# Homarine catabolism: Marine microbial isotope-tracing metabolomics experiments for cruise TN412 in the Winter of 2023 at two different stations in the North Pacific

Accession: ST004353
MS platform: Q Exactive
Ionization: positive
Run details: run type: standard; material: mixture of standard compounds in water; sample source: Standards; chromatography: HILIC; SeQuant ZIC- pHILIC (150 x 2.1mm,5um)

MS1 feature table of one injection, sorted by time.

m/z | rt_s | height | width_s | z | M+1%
117.066 | 960 | 1.1e5 | 10 | - | -
95.050 | 960 | 1.0e5 | 4 | - | -
125.082 | 960 | 9.7e4 | 133 | - | -
125.071 | 960 | 9.4e4 | 173 | - | -
102.067 | 960 | 9.3e4 | 8 | - | -
126.066 | 960 | 8.6e4 | 16 | - | -
128.082 | 960 | 8.3e4 | 10 | - | -
138.066 | 960 | 8.3e4 | 21 | - | -
114.066 | 960 | 7.7e4 | 16 | - | -
69.045 | 960 | 7.2e4 | 7 | - | -
244.935 | 960 | 6.7e4 | 49 | - | -
154.098 | 960 | 5.8e4 | 13 | - | -
129.066 | 960 | 5.8e4 | 8 | - | -
152.082 | 960 | 5.7e4 | 23 | - | -
87.092 | 960 | 5.3e4 | 9 | - | -
103.051 | 960 | 5.3e4 | 33 | - | -
154.990 | 960 | 5.1e4 | 16 | - | -
151.098 | 960 | 5.1e4 | 8 | - | -
127.087 | 960 | 5.1e4 | 24 | - | -
166.098 | 960 | 5.0e4 | 29 | - | -
91.051 | 960 | 4.7e4 | 20 | - | -
170.092 | 960 | 4.5e4 | 10 | - | -
116.082 | 960 | 4.4e4 | 7 | - | -
131.082 | 960 | 4.2e4 | 17 | - | -
163.098 | 960 | 3.9e4 | 9 | - | -
115.087 | 960 | 3.8e4 | 10 | - | -
141.066 | 960 | 3.6e4 | 24 | - | -
167.093 | 960 | 3.5e4 | 20 | - | -
168.946 | 960 | 3.5e4 | 11 | - | -
99.067 | 960 | 3.4e4 | 23 | - | -
144.077 | 960 | 3.2e4 | 18 | - | -
302.925 | 960 | 3.2e4 | 26 | - | -
130.098 | 960 | 3.0e4 | 10 | - | -
117.103 | 960 | 2.9e4 | 36 | - | -
115.050 | 960 | 2.9e4 | 20 | - | -
195.088 | 960 | 2.8e4 | 23 | - | -
165.077 | 960 | 2.8e4 | 26 | - | -
194.104 | 960 | 2.7e4 | 16 | - | -
85.040 | 960 | 2.6e4 | 34 | - | -
142.098 | 960 | 2.6e4 | 21 | - | -
